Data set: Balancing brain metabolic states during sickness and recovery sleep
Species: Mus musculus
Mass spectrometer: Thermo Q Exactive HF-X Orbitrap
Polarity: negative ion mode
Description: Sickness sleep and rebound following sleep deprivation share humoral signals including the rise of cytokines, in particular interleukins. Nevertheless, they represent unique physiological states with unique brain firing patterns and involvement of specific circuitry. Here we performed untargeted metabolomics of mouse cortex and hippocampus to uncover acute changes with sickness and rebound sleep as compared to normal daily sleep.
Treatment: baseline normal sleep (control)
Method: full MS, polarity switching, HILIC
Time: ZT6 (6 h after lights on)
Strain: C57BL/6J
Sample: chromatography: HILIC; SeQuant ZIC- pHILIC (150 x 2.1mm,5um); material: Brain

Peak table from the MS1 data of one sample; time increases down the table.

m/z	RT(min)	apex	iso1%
174.9698	14.65	2.5e5	-
219.1752	14.67	2.5e6	-
84.0090	14.67	1.5e6	-
96.9695	14.67	1.4e6	-
156.9422	14.67	3.7e5	-
93.0012	14.69	7.3e5	-
80.9649	14.69	1.5e5	-
87.0450	14.71	3.1e6	-
156.9425	14.71	3.9e5	-
94.9902	14.75	3.0e6	-
219.1752	14.75	2.4e6	-
84.0090	14.75	1.5e6	-
174.9638	14.75	3.6e5	-
174.9521	14.77	1.3e6	-
802.8046	14.77	2.7e5	-
901.7775	14.77	2.4e5	-
87.0451	14.78	3.5e6	-
171.1390	14.78	1.6e6	-
138.0195	14.80	4.0e6	-
174.9608	14.80	1.2e6	-
156.9498	14.80	3.5e5	-
74.9907	14.80	1.9e5	-
174.9758	14.82	9.5e5	-
174.9386	14.82	9.2e5	-
174.9355	14.82	1.9e5	-
174.9525	14.84	1.4e6	-
219.1753	14.88	2.6e6	-
129.0920	14.88	2.5e6	-
73.0294	14.88	2.0e6	-
166.9935	14.88	1.0e6	-
174.9374	14.88	1.0e6	-
350.8658	14.88	2.4e5	-
879.8157	14.88	1.6e5	-
89.0243	14.90	1.1e6	-
156.9613	14.90	3.2e5	-
215.0672	14.90	1.3e5	-
238.8916	14.92	2.9e6	-
196.9385	14.93	1.4e6	-
93.0012	14.93	7.2e5	-
94.9902	14.95	2.9e6	-
174.9732	14.97	2.5e5	-
143.1076	14.99	3.3e6	-
87.0450	14.99	3.3e6	-
89.0243	14.99	1.3e6	-
350.9082	14.99	4.2e5	-
84.0090	15.01	1.6e6	-
174.9518	15.01	1.4e6	-
78.9590	15.07	3.7e6	-
813.7953	15.07	2.8e5	-
143.1076	15.08	3.4e6	-
80.9651	15.08	1.6e5	-
78.9590	15.12	4.0e6	-
94.9904	15.12	2.6e6	-
350.9711	15.12	2.1e5	-
115.0399	15.14	9.9e5	-
176.9605	15.16	1.9e6	-
93.0012	15.16	8.2e5	-
112.0515	15.16	2.8e5	-
564.8405	15.16	1.7e5	-
80.9649	15.18	1.6e5	-
84.0090	15.20	1.6e6	-
174.9373	15.20	9.3e5	-
174.9774	15.20	3.5e5	-
129.0919	15.23	2.4e6	-
174.9522	15.23	1.2e6	-
174.9754	15.23	1.0e6	-
350.9079	15.23	3.9e5	-
350.9102	15.23	3.7e5	-
550.8426	15.23	2.5e5	-
637.8304	15.23	1.5e5	-
154.0871	15.23	1.4e5	-
249.8846	15.25	1.6e5	-
174.9623	15.29	4.3e5	-
350.9332	15.29	4.0e5	-
87.0450	15.31	3.3e6	-
84.0090	15.31	1.6e6	6
109.0405	15.33	1.5e5	-
219.1752	15.35	2.7e6	-
526.8931	15.35	1.9e5	-
121.0293	15.37	4.0e6	-
129.0920	15.37	2.5e6	-
392.8767	15.37	1.6e6	-
174.9372	15.40	9.5e5	-
252.9339	15.40	4.3e5	-
143.1076	15.46	3.3e6	-
238.8916	15.46	2.8e6	-
84.0090	15.46	1.8e6	-
93.0012	15.46	6.9e5	-
171.1390	15.48	1.5e6	-
350.8691	15.48	2.1e5	-
80.9651	15.48	1.7e5	-
78.9590	15.50	3.6e6	-
73.0294	15.50	2.1e6	-
94.9903	15.52	2.7e6	-
174.9369	15.52	8.7e5	-
156.9293	15.52	2.8e5	-
174.9519	15.53	1.2e6	-
156.9422	15.53	3.6e5	-
174.9492	15.53	3.4e5	-
156.9616	15.53	2.9e5	-
174.9623	15.55	6.0e5	-
350.9369	15.55	1.8e5	-
106.0409	15.55	1.3e5	-
138.0195	15.57	3.8e6	-
143.1076	15.57	3.2e6	-
87.0451	15.57	3.1e6	-
78.9590	15.59	3.7e6	-
166.9936	15.59	8.8e5	-
174.9433	15.59	2.7e5	-
219.1753	15.61	2.6e6	-
174.9746	15.61	9.6e5	-
212.9124	15.61	2.3e5	-
350.9718	15.61	2.2e5	-
196.9384	15.63	1.7e6	-
96.9695	15.63	1.4e6	-
388.8764	15.63	1.5e5	-
174.9635	15.65	4.1e5	-
156.9623	15.65	3.0e5	-
174.9991	15.65	1.8e5	-
80.9650	15.65	1.6e5	-
176.9606	15.67	1.9e6	-
801.8228	15.67	3.6e5	-
174.9645	15.67	3.2e5	-
156.9508	15.67	2.7e5	-
156.9408	15.67	2.2e5	-
78.9590	15.68	4.0e6	-
138.0195	15.68	3.8e6	-
129.0920	15.68	2.4e6	-
89.0243	15.68	1.1e6	-
889.8043	15.68	3.2e5	-
174.9704	15.68	2.1e5	-
174.9610	15.70	1.2e6	8
156.9498	15.70	3.6e5	-
156.9607	15.70	2.6e5	-
901.7775	15.70	2.3e5	-
108.0216	15.70	1.3e5	-
725.8135	15.72	2.1e5	-
94.9902	15.74	2.5e6	-
143.1076	15.76	3.1e6	-
713.8404	15.76	3.4e5	-
549.8481	15.76	1.6e5	-
100.9855	15.78	1.2e6	-
724.8317	15.78	9.5e5	-
900.7960	15.78	3.5e5	-
812.8135	15.78	3.0e5	-
414.8585	15.78	2.0e5	-
625.8578	15.78	2.0e5	-
824.7865	15.78	1.9e5	-
912.7683	15.78	1.4e5	-
121.0294	15.80	4.0e6	-
94.9903	15.80	2.6e6	-
746.8136	15.80	7.6e5	-
735.8223	15.80	4.1e5	-
636.8492	15.80	3.5e5	-
647.8401	15.80	3.4e5	-
823.8050	15.80	2.8e5	-
922.7778	15.80	2.6e5	-
736.8046	15.80	2.5e5	-
747.7950	15.80	2.5e5	-
911.7866	15.80	2.3e5	-
659.8131	15.80	1.7e5	-
572.8121	15.80	1.6e5	-
648.8216	15.80	1.6e5	-
396.8604	15.80	1.4e5	-
560.8390	15.80	1.3e5	-
570.8485	15.82	2.7e6	4
174.9528	15.82	1.2e6	-
234.9233	15.82	9.8e5	-
768.7951	15.82	6.3e5	-
156.9430	15.82	3.6e5	-
559.8577	15.82	2.6e5	-
834.7963	15.82	2.0e5	-
845.7861	15.82	1.9e5	-
394.8722	15.82	1.5e5	-
436.8404	15.82	1.3e5	-
138.0195	15.83	3.9e6	-
87.0450	15.83	3.2e6	-
219.1753	15.83	2.5e6	-
592.8307	15.83	1.9e6	5
669.8220	15.83	3.8e5	-
658.8311	15.83	3.5e5	-
680.8132	15.83	3.3e5	-
757.8040	15.83	2.7e5	-
581.8396	15.83	2.3e5	-
681.7947	15.83	1.4e5	-
394.8842	15.85	4.0e6	3
143.1076	15.85	3.1e6	-
129.0920	15.85	2.4e6	-
84.0090	15.85	1.6e6	-
614.8127	15.85	1.4e6	-
171.1390	15.85	1.3e6	-
790.7775	15.85	5.3e5	-
691.8038	15.85	3.2e5	-
834.7416	15.85	3.2e5	-
702.7948	15.85	2.8e5	-
526.8307	15.85	2.7e5	-
735.7688	15.85	2.2e5	-
779.7863	15.85	2.2e5	-
603.8218	15.85	2.0e5	-
900.7422	15.85	1.5e5	-
